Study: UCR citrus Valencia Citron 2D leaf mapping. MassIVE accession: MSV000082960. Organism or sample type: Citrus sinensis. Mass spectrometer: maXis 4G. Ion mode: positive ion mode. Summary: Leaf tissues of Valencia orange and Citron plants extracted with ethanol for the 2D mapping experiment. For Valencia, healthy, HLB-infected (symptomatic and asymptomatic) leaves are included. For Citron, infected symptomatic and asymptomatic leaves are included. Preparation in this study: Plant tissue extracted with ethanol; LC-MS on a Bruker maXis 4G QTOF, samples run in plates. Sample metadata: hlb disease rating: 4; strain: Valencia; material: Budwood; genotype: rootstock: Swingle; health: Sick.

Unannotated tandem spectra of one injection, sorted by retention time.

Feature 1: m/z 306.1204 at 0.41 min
[84.041, 59]
[109.058, 37]
[114.056, 56]
[127.038, 1000]
[129.045, 32]
[130.048, 144]
[131.994, 32]
[144.011, 34]
[154.036, 32]
[177.027, 37]
[185.040, 40]
[231.049, 32]
[243.046, 35]
[259.101, 130]

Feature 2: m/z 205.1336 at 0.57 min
[97.064, 145]
[119.088, 87]
[130.022, 136]
[138.967, 87]
[143.003, 91]
[144.062, 112]
[158.122, 74]
[160.019, 103]
[160.073, 1000]
[161.079, 157]
[162.106, 99]
[176.014, 83]
[176.070, 99]
[179.022, 112]
[183.039, 78]
[183.922, 50]
[199.030, 83]
[205.136, 529]

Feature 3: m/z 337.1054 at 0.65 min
[84.080, 61]
[109.108, 81]
[137.049, 75]
[138.066, 67]
[156.068, 49]
[157.073, 125]
[171.078, 125]
[197.011, 99]
[227.015, 55]
[233.881, 61]
[237.888, 93]
[245.059, 55]
[249.065, 67]
[254.890, 75]
[275.140, 52]
[293.078, 58]
[308.840, 49]
[309.073, 58]
[321.071, 87]
[337.107, 1000]

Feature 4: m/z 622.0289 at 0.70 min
[125.991, 28]
[147.840, 35]
[226.987, 31]
[229.953, 30]
[237.943, 50]
[240.783, 42]
[243.065, 28]
[245.941, 41]
[247.930, 64]
[250.911, 28]
[252.934, 36]
[256.942, 25]
[256.968, 37]
[257.036, 34]
[269.938, 35]
[287.942, 25]
[291.945, 31]
[303.108, 25]
[333.946, 35]
[388.030, 39]
[393.956, 25]
[395.986, 44]
[431.041, 33]
[438.978, 42]
[455.917, 27]
[476.007, 51]
[477.986, 52]
[483.117, 29]
[488.801, 31]
[530.255, 27]
[537.124, 27]
[540.002, 108]
[540.700, 33]
[560.007, 28]
[615.555, 28]
[622.026, 1000]

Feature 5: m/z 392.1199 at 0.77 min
[127.039, 1000]
[128.042, 66]
[145.052, 56]
[163.038, 176]
[166.088, 45]
[169.031, 37]
[169.056, 39]
[177.039, 33]
[179.081, 45]
[197.084, 32]
[231.049, 71]
[232.023, 34]
[249.061, 31]
[297.034, 32]
[375.101, 127]
[376.097, 55]

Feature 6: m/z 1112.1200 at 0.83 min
[148.075, 110]
[160.075, 321]
[191.119, 1000]
[192.120, 117]
[397.071, 66]

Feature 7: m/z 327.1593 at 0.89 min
[87.900, 77]
[108.051, 70]
[110.955, 91]
[127.040, 74]
[131.052, 84]
[155.050, 74]
[156.983, 64]
[175.024, 64]
[177.057, 50]
[185.066, 111]
[197.060, 57]
[203.032, 60]
[217.049, 77]
[225.088, 67]
[229.085, 77]
[231.054, 111]
[236.928, 50]
[239.059, 57]
[241.056, 67]
[241.083, 70]
[245.039, 67]
[250.911, 54]
[254.090, 121]
[256.886, 91]
[257.096, 54]
[258.090, 54]
[259.094, 124]
[270.123, 117]
[274.931, 117]
[289.099, 81]
[290.970, 70]
[296.155, 54]
[298.108, 54]
[307.860, 60]
[308.221, 114]
[327.157, 1000]

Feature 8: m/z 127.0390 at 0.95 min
[84.959, 262]
[98.999, 50]
[102.983, 90]
[114.974, 96]
[127.041, 1000]

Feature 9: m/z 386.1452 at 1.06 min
[85.027, 79]
[102.033, 49]
[103.056, 49]
[110.022, 52]
[121.064, 897]
[122.067, 59]
[122.866, 34]
[123.126, 64]
[138.096, 79]
[145.049, 64]
[147.030, 64]
[169.125, 52]
[177.042, 39]
[177.054, 54]
[204.081, 54]
[206.974, 44]
[207.068, 61]
[210.126, 52]
[219.000, 42]
[225.217, 47]
[228.059, 59]
[233.030, 52]
[235.943, 66]
[241.096, 39]
[260.934, 64]
[270.963, 57]
[283.068, 32]
[291.998, 79]
[325.142, 44]
[343.152, 71]
[356.883, 54]
[369.123, 66]
[380.993, 49]
[386.141, 1000]

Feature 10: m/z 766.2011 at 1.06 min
[127.040, 1000]
[128.034, 41]
[133.028, 30]
[135.046, 36]
[145.048, 72]
[151.040, 111]
[157.017, 48]
[204.989, 32]
[218.939, 33]
[224.030, 30]
[224.895, 32]
[243.010, 38]
[248.924, 30]
[249.062, 81]
[251.857, 42]
[273.127, 69]
[311.996, 39]
[317.095, 39]
[339.074, 42]
[345.047, 38]
[373.071, 39]
[375.093, 710]
[376.096, 263]
[390.091, 30]
[392.120, 217]
[393.132, 38]
[397.007, 57]
[397.074, 565]
[398.065, 51]
[424.995, 32]
[498.983, 30]
[545.071, 51]
[575.132, 42]
[677.157, 30]
[731.135, 30]
[747.107, 39]

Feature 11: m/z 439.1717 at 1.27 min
[85.029, 37]
[109.028, 28]
[127.039, 26]
[135.116, 28]
[145.048, 58]
[148.073, 92]
[160.051, 43]
[160.077, 775]
[161.080, 219]
[162.082, 28]
[172.078, 49]
[177.051, 47]
[184.074, 46]
[187.062, 44]
[187.090, 23]
[189.981, 26]
[190.083, 54]
[191.120, 154]
[202.087, 85]
[202.128, 24]
[203.088, 92]
[210.062, 25]
[211.071, 64]
[232.097, 24]
[238.093, 36]
[271.079, 29]
[284.044, 31]
[321.086, 27]
[353.178, 25]
[367.881, 28]
[389.050, 24]
[395.171, 61]
[396.123, 25]
[396.191, 40]
[408.135, 70]
[439.172, 1000]

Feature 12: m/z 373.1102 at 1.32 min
[89.042, 96]
[105.037, 138]
[123.042, 175]
[127.041, 96]
[133.065, 112]
[135.042, 112]
[136.043, 129]
[139.070, 88]
[147.046, 237]
[148.046, 179]
[149.062, 121]
[156.050, 88]
[163.043, 1000]
[164.042, 112]
[177.054, 242]
[181.084, 104]
[197.011, 100]
[203.052, 146]
[220.059, 112]
[221.069, 129]
[223.070, 163]
[241.059, 112]
[244.971, 138]
[257.039, 92]
[269.012, 96]
[275.004, 88]
[289.052, 117]
[293.070, 112]
[308.028, 92]
[325.104, 133]
[327.147, 100]
[329.123, 121]
[341.127, 92]
[349.053, 100]
[353.068, 92]
[355.198, 104]

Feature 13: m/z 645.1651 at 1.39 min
[105.033, 184]
[145.054, 34]
[147.029, 31]
[162.054, 62]
[279.051, 68]
[287.108, 43]
[297.060, 193]
[315.069, 79]
[331.100, 1000]
[332.099, 160]
[333.107, 35]
[334.044, 35]
[337.049, 46]
[337.112, 47]
[338.113, 30]
[495.119, 35]

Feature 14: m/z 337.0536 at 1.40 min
[85.028, 8]
[105.034, 11]
[110.003, 14]
[127.041, 10]
[139.117, 9]
[145.055, 12]
[146.070, 12]
[147.045, 56]
[147.982, 9]
[154.074, 10]
[161.008, 8]
[163.039, 8]
[164.054, 10]
[187.022, 20]
[188.032, 9]
[191.059, 10]
[197.008, 7]
[203.176, 10]
[215.020, 9]
[216.005, 7]
[219.071, 8]
[222.016, 7]
[226.078, 10]
[235.100, 10]
[236.051, 8]
[242.006, 10]
[250.019, 7]
[265.008, 10]
[283.311, 10]
[285.151, 12]
[288.921, 7]
[307.100, 8]
[318.161, 8]
[322.033, 13]
[328.126, 10]
[337.054, 1000]

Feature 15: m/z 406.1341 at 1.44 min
[127.038, 66]
[141.056, 58]
[145.029, 209]
[145.052, 95]
[149.064, 50]
[159.030, 59]
[177.056, 1000]
[178.058, 119]
[189.037, 35]
[231.053, 52]
[233.028, 128]
[406.131, 39]

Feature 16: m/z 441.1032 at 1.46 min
[130.046, 103]
[132.081, 116]
[145.028, 172]
[145.054, 124]
[172.089, 103]
[175.084, 129]
[177.014, 103]
[177.057, 296]
[179.048, 103]
[179.066, 133]
[193.046, 232]
[193.087, 116]
[194.054, 176]
[195.062, 82]
[197.965, 86]
[214.046, 73]
[215.026, 86]
[230.102, 129]
[234.031, 90]
[234.137, 146]
[243.042, 120]
[261.077, 159]
[261.127, 77]
[265.015, 82]
[268.941, 99]
[310.060, 94]
[337.101, 112]
[374.050, 77]
[391.256, 116]
[392.054, 82]
[397.109, 266]
[421.116, 163]
[423.064, 86]
[438.679, 107]
[439.211, 206]
[441.098, 1000]

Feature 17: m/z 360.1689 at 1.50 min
[81.071, 46]
[97.029, 31]
[123.044, 38]
[131.048, 891]
[132.058, 37]
[145.049, 153]
[162.064, 32]
[163.037, 51]
[163.076, 1000]
[164.079, 75]
[177.003, 41]
[177.056, 77]
[180.083, 60]
[181.047, 53]
[196.061, 48]
[211.099, 35]
[239.071, 35]
[280.100, 38]
[342.122, 32]

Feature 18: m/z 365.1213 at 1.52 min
[88.084, 108]
[98.977, 90]
[110.069, 108]
[114.048, 73]
[119.083, 66]
[127.037, 97]
[136.039, 111]
[137.097, 62]
[145.027, 83]
[147.084, 90]
[149.022, 62]
[152.111, 73]
[159.082, 90]
[165.092, 101]
[171.107, 62]
[172.070, 118]
[184.055, 66]
[186.090, 295]
[194.102, 94]
[195.125, 90]
[201.100, 80]
[202.143, 83]
[204.104, 240]
[205.043, 122]
[206.150, 76]
[234.002, 83]
[245.997, 108]
[249.004, 76]
[264.934, 69]
[287.130, 80]
[302.100, 73]
[315.101, 94]
[323.003, 69]
[338.103, 73]
[359.053, 94]
[365.124, 1000]

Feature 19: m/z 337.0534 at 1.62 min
[85.095, 11]
[99.025, 12]
[105.034, 28]
[106.037, 14]
[123.026, 10]
[145.067, 15]
[153.056, 8]
[155.056, 8]
[165.081, 9]
[167.156, 12]
[179.003, 9]
[187.013, 14]
[189.038, 9]
[196.077, 9]
[215.014, 11]
[230.095, 10]
[232.097, 16]
[242.045, 10]
[251.001, 6]
[267.007, 22]
[270.997, 10]
[275.070, 13]
[279.030, 13]
[287.064, 8]
[289.080, 12]
[291.365, 13]
[296.140, 9]
[303.978, 14]
[309.012, 8]
[309.147, 9]
[319.058, 15]
[327.727, 9]
[329.067, 10]
[329.101, 9]
[335.108, 13]
[337.055, 1000]

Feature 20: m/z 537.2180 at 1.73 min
[98.893, 64]
[117.069, 56]
[121.029, 421]
[121.070, 60]
[122.033, 103]
[135.046, 140]
[163.040, 1000]
[164.038, 113]
[175.039, 93]
[175.078, 56]
[177.055, 161]
[183.076, 60]
[193.075, 64]
[205.089, 58]
[207.060, 64]
[217.028, 78]
[223.064, 56]
[223.093, 724]
[224.098, 190]
[239.097, 78]
[265.985, 56]
[266.071, 64]
[289.115, 66]
[339.048, 80]
[343.071, 62]
[355.124, 70]
[360.155, 101]
[367.150, 64]
[369.113, 58]
[375.172, 78]
[385.142, 175]
[405.166, 85]
[409.112, 74]
[465.171, 64]
[492.187, 62]
[534.174, 66]

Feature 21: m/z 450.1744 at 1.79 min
[97.026, 102]
[120.068, 116]
[121.066, 140]
[125.096, 81]
[127.071, 95]
[136.016, 95]
[138.086, 249]
[147.029, 98]
[149.050, 98]
[151.039, 1000]
[152.039, 116]
[167.025, 116]
[169.050, 151]
[173.098, 102]
[195.078, 88]
[205.090, 81]
[209.086, 98]
[210.090, 88]
[219.017, 116]
[220.075, 95]
[239.093, 81]
[249.061, 109]
[261.071, 91]
[263.095, 88]
[267.118, 88]
[274.192, 84]
[295.075, 175]
[313.097, 232]
[391.039, 88]
[411.493, 109]
[415.093, 95]
[431.062, 102]
[433.050, 95]
[433.111, 95]
[433.159, 91]
[450.177, 361]

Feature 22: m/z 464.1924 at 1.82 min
[99.043, 37]
[121.064, 421]
[127.042, 36]
[129.075, 31]
[149.066, 31]
[149.098, 74]
[151.039, 969]
[151.902, 30]
[152.042, 112]
[152.108, 276]
[153.043, 47]
[154.049, 44]
[159.031, 37]
[163.062, 32]
[168.078, 40]
[169.053, 64]
[169.082, 42]
[191.026, 31]
[194.100, 34]
[196.071, 56]
[211.097, 101]
[231.047, 37]
[232.134, 39]
[280.085, 72]
[285.135, 240]
[286.139, 47]
[295.081, 55]
[313.098, 50]
[337.998, 42]
[462.142, 59]
[464.192, 1000]

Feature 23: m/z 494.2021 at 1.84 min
[121.065, 227]
[152.107, 203]
[153.057, 36]
[171.061, 27]
[177.058, 64]
[179.105, 46]
[181.049, 889]
[182.052, 165]
[197.111, 37]
[285.128, 34]
[314.163, 27]
[325.090, 32]
[343.115, 37]
[474.193, 33]
[494.202, 1000]

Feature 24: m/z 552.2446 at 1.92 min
[116.018, 70]
[121.031, 210]
[122.031, 104]
[150.059, 89]
[150.094, 353]
[151.044, 94]
[151.095, 82]
[163.040, 553]
[177.058, 140]
[197.083, 75]
[207.065, 99]
[216.108, 92]
[223.096, 860]
[224.102, 179]
[226.114, 123]
[239.072, 97]
[249.127, 89]
[258.020, 72]
[285.209, 80]
[319.085, 99]
[355.118, 130]
[357.090, 77]
[367.138, 116]
[385.149, 140]
[385.677, 82]
[389.162, 99]
[394.048, 85]
[526.990, 126]
[534.233, 534]
[535.183, 106]
[535.238, 200]
[540.532, 106]
[540.663, 85]
[549.164, 116]
[549.246, 75]
[552.245, 1000]

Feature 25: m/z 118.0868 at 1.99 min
[115.056, 50]
[118.087, 1000]

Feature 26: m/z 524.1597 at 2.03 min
[121.030, 270]
[128.976, 180]
[137.057, 237]
[142.064, 161]
[167.070, 370]
[176.989, 152]
[177.056, 531]
[179.072, 242]
[180.077, 284]
[189.087, 199]
[191.070, 431]
[192.075, 161]
[193.054, 208]
[201.052, 365]
[204.049, 218]
[207.054, 275]
[209.079, 1000]
[210.084, 270]
[219.047, 360]
[219.096, 327]
[221.080, 237]
[221.163, 218]
[223.099, 242]
[224.102, 199]
[249.077, 573]
[263.079, 161]
[341.137, 218]
[373.129, 213]
[374.130, 256]
[385.127, 464]
[386.135, 199]
[403.159, 156]
[507.501, 204]
[508.020, 265]
[518.494, 166]
[522.231, 730]

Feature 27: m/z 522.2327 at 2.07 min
[121.028, 301]
[121.066, 331]
[122.070, 63]
[127.035, 39]
[138.094, 146]
[145.052, 34]
[147.041, 80]
[153.080, 23]
[161.096, 27]
[163.042, 52]
[163.077, 28]
[167.065, 42]
[175.037, 35]
[177.055, 33]
[201.050, 30]
[205.089, 54]
[207.064, 100]
[209.150, 26]
[213.052, 35]
[223.098, 719]
[224.102, 129]
[235.171, 30]
[239.045, 26]
[265.065, 42]
[289.102, 28]
[320.107, 26]
[325.123, 26]
[335.167, 27]
[367.143, 108]
[385.155, 70]
[451.486, 25]
[504.210, 24]
[507.504, 24]
[520.110, 27]
[520.715, 24]
[522.234, 1000]

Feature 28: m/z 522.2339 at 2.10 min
[119.051, 100]
[121.031, 180]
[121.065, 398]
[122.072, 114]
[138.089, 93]
[145.030, 221]
[147.048, 111]
[150.094, 131]
[151.054, 104]
[156.064, 152]
[159.002, 114]
[161.057, 114]
[161.136, 93]
[163.039, 225]
[173.035, 93]
[175.130, 125]
[177.056, 561]
[207.065, 114]
[223.099, 775]
[224.095, 204]
[265.070, 97]
[273.042, 97]
[304.081, 104]
[325.049, 93]
[337.110, 111]
[360.140, 100]
[366.129, 121]
[367.137, 166]
[373.123, 93]
[385.152, 180]
[506.163, 104]
[506.249, 104]
[507.497, 163]
[508.004, 266]
[520.195, 114]
[522.236, 1000]

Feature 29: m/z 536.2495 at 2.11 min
[81.034, 21]
[117.036, 22]
[121.028, 107]
[121.067, 62]
[127.038, 32]
[145.030, 27]
[152.086, 25]
[152.107, 131]
[161.093, 29]
[162.068, 46]
[163.039, 116]
[164.042, 29]
[170.075, 40]
[177.054, 125]
[201.055, 56]
[202.056, 34]
[205.088, 56]
[207.067, 21]
[208.063, 23]
[223.097, 360]
[224.096, 39]
[225.117, 24]
[281.085, 23]
[325.104, 22]
[326.104, 23]
[337.106, 34]
[355.114, 54]
[356.129, 27]
[367.138, 79]
[373.125, 24]
[375.146, 22]
[376.147, 28]
[385.152, 39]
[517.173, 24]
[533.156, 31]
[536.250, 1000]

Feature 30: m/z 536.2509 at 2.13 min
[99.047, 19]
[117.034, 27]
[121.028, 117]
[121.065, 117]
[122.032, 24]
[127.040, 27]
[137.059, 28]
[145.031, 25]
[147.042, 17]
[152.106, 138]
[153.112, 38]
[161.060, 22]
[161.098, 19]
[162.068, 17]
[163.038, 93]
[164.043, 22]
[177.032, 16]
[177.056, 99]
[178.054, 17]
[194.074, 18]
[197.045, 17]
[201.055, 69]
[202.068, 19]
[205.089, 36]
[207.067, 52]
[219.066, 19]
[223.097, 330]
[224.099, 57]
[233.082, 19]
[325.103, 60]
[355.114, 142]
[356.115, 33]
[367.138, 60]
[487.158, 25]
[517.169, 19]
[536.248, 1000]
